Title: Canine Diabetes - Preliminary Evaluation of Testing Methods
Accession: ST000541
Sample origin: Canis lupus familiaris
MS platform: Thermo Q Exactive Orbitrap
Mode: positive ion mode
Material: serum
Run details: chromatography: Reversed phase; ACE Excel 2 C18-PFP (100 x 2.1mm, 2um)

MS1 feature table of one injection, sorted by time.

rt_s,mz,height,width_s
3,153.0885,4.8e5,1
4,127.0723,1.3e6,1
4,126.0771,5.7e5,1
4,127.0612,4.8e5,1
4,152.0674,4.0e5,1
4,154.0831,3.3e5,1
4,141.0880,2.9e5,1
4,140.0565,2.6e5,1
4,168.0988,2.5e5,1
4,100.0505,2.2e5,1
4,137.0566,2.1e5,1
4,784.5839,1.2e6,1
4,756.5522,9.7e5,1
4,780.5522,9.6e5,1
4,247.1657,9.6e5,1
4,806.5680,9.4e5,1
4,405.7391,9.2e5,1
4,74.0964,7.6e5,2
4,782.5671,7.0e5,1
4,418.7454,6.4e5,1
4,808.5822,5.8e5,1
4,105.0421,5.2e5,2
4,431.2491,4.2e5,1
4,810.5973,3.9e5,1
4,122.0710,3.8e5,1
4,97.0760,3.4e5,1
4,125.0819,3.3e5,1
4,165.1132,3.2e5,1
4,794.6061,2.9e5,1
4,108.0685,2.7e5,1
4,140.0816,2.5e5,1
4,424.7657,2.5e5,1
4,121.0509,2.0e5,1
4,116.5292,1.6e5,1
4,165.9825,1.6e5,2
4,419.7548,1.1e6,1
4,139.9876,1.1e6,1
4,282.9096,9.1e5,1
4,417.7390,7.6e5,1
4,103.0864,7.1e5,1
4,130.5331,6.4e5,1
4,132.0353,5.9e5,1
4,77.5000,5.8e5,1
4,120.0147,5.7e5,1
4,420.7604,5.6e5,1
4,431.7532,5.3e5,1
4,242.2834,4.9e5,1
4,788.6127,4.4e5,1
4,91.0055,3.9e5,1
4,87.0553,3.9e5,2
4,78.9987,3.6e5,1
4,166.0971,3.6e5,1
4,86.0964,3.6e5,2
4,369.3504,3.5e5,1
4,254.9145,3.5e5,1
4,118.0277,3.0e5,1
4,133.5299,2.7e5,1
4,165.0904,2.7e5,1
4,133.0325,2.3e5,1
4,125.0706,2.1e5,1
4,88.1120,2.0e5,2
4,241.8829,1.9e5,1
4,121.0636,1.8e5,1
4,143.0812,1.7e5,1
4,114.0162,1.3e6,1
4,117.0277,1.1e6,1
4,226.0113,8.2e5,1
4,119.0253,7.3e5,1
4,100.0109,7.2e5,1
4,140.9954,6.7e5,1
4,100.0137,6.1e5,1
4,101.5086,6.1e5,1
4,163.9905,6.0e5,1
4,153.9928,5.6e5,1
4,113.5182,5.0e5,1
4,92.5032,4.9e5,1
4,205.0165,3.9e5,1
4,122.9639,3.3e5,1
4,108.5178,3.2e5,1
4,142.9909,3.0e5,1
4,228.0068,2.8e5,1
4,185.9824,2.7e5,1
4,119.5226,2.5e5,1
4,70.9911,2.4e5,1
4,122.0962,2.1e5,1
4,145.9541,2.1e5,1
4,78.5003,1.7e5,1
4,118.5267,1.6e5,1
4,139.9629,1.1e6,1
4,105.5197,7.7e5,1
4,300.9196,6.4e5,1
4,200.9953,6.3e5,1
4,107.5172,6.0e5,1
4,137.9873,6.0e5,1
4,168.9872,5.6e5,1
4,152.9946,4.7e5,1
4,77.0009,4.6e5,1
4,87.0041,4.4e5,1
4,163.4906,4.4e5,1
4,197.0005,4.0e5,2
